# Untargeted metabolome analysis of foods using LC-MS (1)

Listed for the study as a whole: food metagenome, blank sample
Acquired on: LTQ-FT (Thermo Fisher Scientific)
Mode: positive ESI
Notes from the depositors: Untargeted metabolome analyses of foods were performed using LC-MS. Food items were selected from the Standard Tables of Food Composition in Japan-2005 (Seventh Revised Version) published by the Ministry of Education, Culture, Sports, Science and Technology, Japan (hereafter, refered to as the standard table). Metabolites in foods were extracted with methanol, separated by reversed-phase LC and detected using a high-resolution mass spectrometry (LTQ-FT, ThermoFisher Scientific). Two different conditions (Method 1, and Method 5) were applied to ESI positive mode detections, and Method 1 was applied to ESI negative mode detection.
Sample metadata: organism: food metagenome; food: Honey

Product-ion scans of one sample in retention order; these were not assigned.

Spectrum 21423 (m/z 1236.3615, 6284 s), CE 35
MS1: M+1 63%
strong (>30%): 871.382 1032.800 1187.020 1222.924

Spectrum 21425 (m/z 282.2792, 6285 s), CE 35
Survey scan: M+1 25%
strong (>30%): 247.226
medium (5-30%): 121.065 123.076 148.951 167.130 177.087 184.102 191.247 198.243 212.258 226.166 251.109 264.726
weak (<5%): 109.057 134.908 137.083 162.149 245.008

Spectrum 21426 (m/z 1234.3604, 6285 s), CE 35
strong (>30%): 611.426 710.366 985.126
medium (5-30%): 950.108

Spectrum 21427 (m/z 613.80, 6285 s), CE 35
strong (>30%): 568.318 595.409 596.419
medium (5-30%): 193.794 287.773 356.044 357.183 358.125 374.974 464.490 505.503 508.352 542.975 553.209 564.424 569.481 577.545 597.508

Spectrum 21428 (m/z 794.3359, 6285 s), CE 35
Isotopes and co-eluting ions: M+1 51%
strong (>30%): 292.020 438.505 481.407 648.757 691.258 724.101 745.578 775.900
medium (5-30%): 331.078 695.591

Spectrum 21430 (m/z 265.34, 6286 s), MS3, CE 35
strong (>30%): 247.347
medium (5-30%): 95.144 135.093 151.129 165.021 167.001 177.049 181.115 191.260 207.296
weak (<5%): 122.997 125.112 153.199 163.276 169.014 179.122 209.272 237.624

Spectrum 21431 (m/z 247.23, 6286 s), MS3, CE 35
strong (>30%): 135.122 149.170 163.132 177.096 191.201
medium (5-30%): 79.064 93.043 94.894 97.177 108.910 121.175 123.106 137.036 165.222 205.192
weak (<5%): 80.987 219.621

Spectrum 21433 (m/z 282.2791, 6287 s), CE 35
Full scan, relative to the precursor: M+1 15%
strong (>30%): 247.239 265.247
medium (5-30%): 137.044 149.068 163.113 198.227
weak (<5%): 81.105 110.898 125.053 151.142 165.082 167.189 170.003 177.145 184.069 191.147 212.265 251.161

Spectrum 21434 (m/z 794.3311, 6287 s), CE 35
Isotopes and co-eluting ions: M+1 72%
strong (>30%): 359.401 407.309 683.631 698.597 731.652 744.789 748.855 775.708 777.007
medium (5-30%): 425.418 522.230 527.498 681.082 708.774 725.646 726.266

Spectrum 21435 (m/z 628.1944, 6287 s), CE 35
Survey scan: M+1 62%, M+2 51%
strong (>30%): 610.883 611.499
medium (5-30%): 192.215 225.020 283.115 323.174 361.336 444.822 495.564 511.331 535.359 553.550 555.473 560.621 561.562 574.685 578.639 596.819

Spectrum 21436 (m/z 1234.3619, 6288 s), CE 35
strong (>30%): 502.969 982.895 1101.351 1147.195 1187.682 1217.458
medium (5-30%): 517.516 841.794 946.583 952.613 962.650 1157.837 1178.156

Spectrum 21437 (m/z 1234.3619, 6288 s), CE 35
strong (>30%): 667.015

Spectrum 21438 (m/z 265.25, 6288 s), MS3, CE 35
strong (>30%): 247.271
medium (5-30%): 95.039 135.217 149.238 163.086
weak (<5%): 111.095 120.978 137.113 151.018 164.920 177.209 190.912 249.899

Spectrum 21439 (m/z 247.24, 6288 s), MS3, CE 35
strong (>30%): 135.219 148.999 163.071 177.155 191.240
medium (5-30%): 78.865 94.928 109.043 121.022 123.255 125.322 151.031 165.257 205.234 219.177 235.127

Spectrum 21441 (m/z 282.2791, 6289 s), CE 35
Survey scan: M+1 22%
strong (>30%): 247.254 265.289
medium (5-30%): 163.112
weak (<5%): 94.962 110.982 128.042 135.068 137.064 142.076 149.069 150.981 153.010 156.056 165.035 169.975 177.133 184.158

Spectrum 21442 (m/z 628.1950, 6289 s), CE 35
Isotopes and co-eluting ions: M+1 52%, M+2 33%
strong (>30%): 611.193
medium (5-30%): 198.862 236.135 345.290 373.340 386.188 401.423 507.217 535.504 543.332 579.564 595.961 609.588
weak (<5%): 296.301 311.366 452.157 479.025 569.144

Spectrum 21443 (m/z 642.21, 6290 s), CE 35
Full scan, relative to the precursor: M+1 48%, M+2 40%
strong (>30%): 355.031 371.031 445.124 611.160
medium (5-30%): 191.013 206.772 223.016 267.144 269.284 281.230 287.354 293.244 507.339 557.455 593.324 600.668 623.497 625.362

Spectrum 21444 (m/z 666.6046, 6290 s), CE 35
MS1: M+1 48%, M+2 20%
strong (>30%): 227.226 349.318 416.105 461.245 531.408 575.435 585.310
medium (5-30%): 425.347 491.184 530.614 535.249 557.399 566.716 576.220 596.133 646.675 648.857 649.795

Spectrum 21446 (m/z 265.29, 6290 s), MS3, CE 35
strong (>30%): 247.212
medium (5-30%): 137.038 149.029 163.101
weak (<5%): 95.117 109.074 111.085 135.117 139.051 150.975 165.118 177.216 191.220

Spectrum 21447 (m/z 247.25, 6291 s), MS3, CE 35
strong (>30%): 107.024 109.072 135.119 137.277 149.079 151.133 162.923 177.123 191.365
medium (5-30%): 78.783 92.984 94.826 113.974 120.888 123.191 165.311 205.067

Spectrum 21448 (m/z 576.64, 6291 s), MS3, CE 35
strong (>30%): 264.458 324.382 560.706
medium (5-30%): 306.616 309.977 311.931 322.391 325.446 366.490 460.733 559.807 562.068

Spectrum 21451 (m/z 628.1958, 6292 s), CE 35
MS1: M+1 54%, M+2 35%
strong (>30%): 611.281
medium (5-30%): 193.162 207.032 225.153 287.008 311.096 363.378 371.011 405.319 483.264 501.243 507.320 551.687 565.493 578.454 596.019 597.305 610.275

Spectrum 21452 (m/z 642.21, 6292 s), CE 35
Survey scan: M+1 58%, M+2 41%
strong (>30%): 355.122 370.972 445.005
medium (5-30%): 207.145 222.874 251.181 267.171 297.226 429.132 432.883 506.934 592.452 609.357 611.195 623.062 624.104 624.762 625.481

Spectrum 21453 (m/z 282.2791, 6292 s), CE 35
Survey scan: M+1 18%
strong (>30%): 248.253 266.281
medium (5-30%): 94.901 150.099 164.063 170.936 178.218 191.149
weak (<5%): 101.055 109.910 152.161 163.089 169.980 185.127 210.227 211.989 212.926 224.899

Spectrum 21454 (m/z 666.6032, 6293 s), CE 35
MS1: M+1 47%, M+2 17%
strong (>30%): 424.359 443.490 502.085 599.391 634.714 648.581
medium (5-30%): 283.325 317.352 369.453 423.215 439.322 600.931 603.077 606.615 617.466 619.501 635.619 638.312

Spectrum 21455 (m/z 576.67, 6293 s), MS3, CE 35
strong (>30%): 264.424 306.521 308.569 324.482 378.551 560.109 560.742
medium (5-30%): 183.027 193.247 255.970 320.379 534.705 544.305

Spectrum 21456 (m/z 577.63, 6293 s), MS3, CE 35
strong (>30%): 324.297 325.470 366.965 560.680
medium (5-30%): 240.193 289.642 323.508 561.664

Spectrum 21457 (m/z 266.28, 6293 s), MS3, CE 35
strong (>30%): 248.305
medium (5-30%): 151.143 163.255 164.021 166.933 178.052
weak (<5%): 123.227 152.211 165.090 180.193 256.254

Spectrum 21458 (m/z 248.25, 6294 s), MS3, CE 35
strong (>30%): 92.947 121.871 134.853 136.050 150.023 163.074 164.100 177.199 178.221 191.189 192.293 206.146 220.260
medium (5-30%): 96.015 107.105 108.985 148.995 165.437

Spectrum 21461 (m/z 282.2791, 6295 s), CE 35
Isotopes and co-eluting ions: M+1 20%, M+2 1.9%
strong (>30%): 248.242 266.301
medium (5-30%): 192.178
weak (<5%): 95.047 127.914 149.184 150.119 163.151 164.047 166.074 168.078 170.131 178.095 182.114 184.239 199.201 210.119 213.266

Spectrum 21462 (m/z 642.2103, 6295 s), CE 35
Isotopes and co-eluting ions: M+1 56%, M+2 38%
strong (>30%): 355.205 371.081 444.908
medium (5-30%): 207.196 223.021 267.059 281.190 428.908 592.869 611.304 624.581
weak (<5%): 225.085 249.076 295.299 329.240 433.309 474.385 623.652

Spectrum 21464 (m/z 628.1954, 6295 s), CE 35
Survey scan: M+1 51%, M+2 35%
strong (>30%): 611.109 612.296
medium (5-30%): 501.341 597.408
weak (<5%): 201.188 243.248 326.926 346.021 424.262 449.708 522.609 554.288 579.490 592.692

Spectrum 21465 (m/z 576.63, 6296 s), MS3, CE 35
strong (>30%): 264.376 306.507 324.548 560.625 561.506
medium (5-30%): 304.365 312.047 322.496 355.496 392.763 435.122 488.549 562.154
weak (<5%): 342.118 544.325

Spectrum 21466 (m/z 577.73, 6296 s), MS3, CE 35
strong (>30%): 560.800 561.758
medium (5-30%): 324.642 325.242 343.305 521.546
weak (<5%): 280.139 306.257

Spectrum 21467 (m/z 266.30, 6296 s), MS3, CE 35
strong (>30%): 248.272
medium (5-30%): 149.162 164.158
weak (<5%): 80.963 94.769 96.069 108.992 123.134 136.040 150.178 152.232 163.208 165.960 182.361 191.240 192.369 210.089

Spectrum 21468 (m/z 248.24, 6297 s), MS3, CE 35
strong (>30%): 135.076 136.047 149.091 150.103 152.053 163.142 164.201 177.124 178.116 192.248
medium (5-30%): 94.961 108.021 121.054 124.228 138.145 151.106 166.136 220.298

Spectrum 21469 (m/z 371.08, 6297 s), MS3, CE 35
strong (>30%): 355.132

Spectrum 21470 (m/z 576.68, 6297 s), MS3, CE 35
strong (>30%): 324.513 325.528 560.699
medium (5-30%): 190.694 264.628 306.322 307.475 311.156 312.646 521.603 561.663
weak (<5%): 559.761

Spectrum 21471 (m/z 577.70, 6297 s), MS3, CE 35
strong (>30%): 324.205 325.441 561.661
medium (5-30%): 197.181 264.349 304.159 307.276 313.686 322.501 323.484 343.704 423.334 483.847 560.522 562.735

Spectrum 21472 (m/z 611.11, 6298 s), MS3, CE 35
strong (>30%): 210.805 373.291 387.243 427.365 507.014 592.816 593.477
medium (5-30%): 223.208 251.005 279.081 311.129 403.034 403.872 422.262 435.842 462.749 507.701

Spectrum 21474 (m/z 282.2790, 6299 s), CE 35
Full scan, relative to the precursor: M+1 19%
strong (>30%): 248.165 266.290
medium (5-30%): 265.296
weak (<5%): 124.850 128.172 135.053 136.034 149.090 150.084 152.116 157.186 163.086 164.158 178.123 192.153 199.129

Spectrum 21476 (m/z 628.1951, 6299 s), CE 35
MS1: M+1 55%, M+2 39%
strong (>30%): 611.263
medium (5-30%): 371.203 417.903 487.381 507.197 521.422 534.315 555.137 561.266 579.397 580.382 592.843 597.351 612.411
weak (<5%): 249.223 286.836 323.098 451.507

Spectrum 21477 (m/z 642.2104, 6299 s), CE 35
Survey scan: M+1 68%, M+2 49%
strong (>30%): 355.161 371.190 372.023 430.155 445.962 593.484 611.070 612.167
medium (5-30%): 209.766 222.939 224.824 251.220 267.003 297.896 356.123 407.883 507.089 625.530

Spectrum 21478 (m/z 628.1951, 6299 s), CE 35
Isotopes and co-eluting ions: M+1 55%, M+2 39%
strong (>30%): 612.257 613.414
medium (5-30%): 266.809 275.244 325.103 341.061 418.870 428.084 431.309 446.243 474.094 479.669 493.090 501.846 509.057 526.380 555.753 585.662

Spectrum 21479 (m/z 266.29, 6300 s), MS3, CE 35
strong (>30%): 248.216
medium (5-30%): 135.050 136.026 192.233
weak (<5%): 81.042 104.892 112.108 123.045 123.886 149.031 152.162 163.056 164.144 165.692 167.212 178.233 194.101 222.306

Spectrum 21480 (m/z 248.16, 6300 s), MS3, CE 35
strong (>30%): 135.191 136.081 150.110 163.261 164.170 178.224 192.380
medium (5-30%): 93.891 94.831 107.018 109.114 110.060 138.147 149.100 151.071 177.192 191.214 219.637

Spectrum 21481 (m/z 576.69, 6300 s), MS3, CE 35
strong (>30%): 324.383 560.579 561.448
medium (5-30%): 169.448 295.369 308.144 312.438 325.328 340.394 520.754 541.859 542.544 559.646
weak (<5%): 182.375 306.100 313.226 326.701 343.542

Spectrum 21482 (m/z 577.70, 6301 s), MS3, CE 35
strong (>30%): 264.449 306.289 325.382 559.567 560.676 561.572
medium (5-30%): 314.402 322.635 324.161 343.145

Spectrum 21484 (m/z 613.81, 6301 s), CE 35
strong (>30%): 221.899

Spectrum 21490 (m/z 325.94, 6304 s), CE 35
strong (>30%): 164.853 269.260 290.241 298.351 323.206

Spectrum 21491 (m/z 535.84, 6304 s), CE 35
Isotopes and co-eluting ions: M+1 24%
strong (>30%): 364.328 414.982 524.588
medium (5-30%): 355.113 454.222

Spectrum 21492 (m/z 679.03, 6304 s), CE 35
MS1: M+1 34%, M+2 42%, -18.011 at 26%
strong (>30%): 421.153 625.216 660.930
medium (5-30%): 359.004 431.041 447.046 475.109 499.028 508.869 536.933 549.113 550.348 566.945 579.319 589.465 624.320 632.733 642.999

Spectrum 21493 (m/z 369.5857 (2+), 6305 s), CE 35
strong (>30%): 279.597 288.589 360.615
medium (5-30%): 351.585 455.949 485.788 515.849 575.877
weak (<5%): 144.863 198.623 207.255 243.605 270.473 323.965 395.615 425.825 456.949 671.813

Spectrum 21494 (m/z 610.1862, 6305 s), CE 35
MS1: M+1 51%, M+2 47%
strong (>30%): 222.990 355.064 520.270 549.226 551.032 569.129
medium (5-30%): 488.803 518.779 573.976

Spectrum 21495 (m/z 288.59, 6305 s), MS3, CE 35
strong (>30%): 279.562
medium (5-30%): 198.600 207.514 233.637 270.652
weak (<5%): 126.727 144.955 215.612 280.306

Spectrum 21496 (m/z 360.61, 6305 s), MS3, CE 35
strong (>30%): 279.620
medium (5-30%): 144.751 342.598 351.637
weak (<5%): 270.638 293.947 299.920

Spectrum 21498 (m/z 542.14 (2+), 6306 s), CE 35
strong (>30%): 371.074 740.939
medium (5-30%): 290.096 362.147 519.035 621.066 651.037 681.068
weak (<5%): 281.210 369.800 399.004 452.187 459.076 488.923 496.020 533.044 578.813

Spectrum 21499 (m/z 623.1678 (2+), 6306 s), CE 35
strong (>30%): 371.109 452.143
medium (5-30%): 362.202 451.054 542.065 561.201 650.966 740.996
weak (<5%): 281.183 324.888 443.235 458.861 460.969 489.101 519.069 578.882 680.876 902.996

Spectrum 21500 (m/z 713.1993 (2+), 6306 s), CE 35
strong (>30%): 371.414 490.622 542.181 595.050 634.873 935.705
medium (5-30%): 491.709 514.697 630.589

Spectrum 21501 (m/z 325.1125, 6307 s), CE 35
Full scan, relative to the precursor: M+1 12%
strong (>30%): 288.870
medium (5-30%): 162.850 235.128 258.893 268.217 269.204 270.905 295.017 307.159 316.194
weak (<5%): 126.868 144.915 241.058 253.194 279.202 279.941
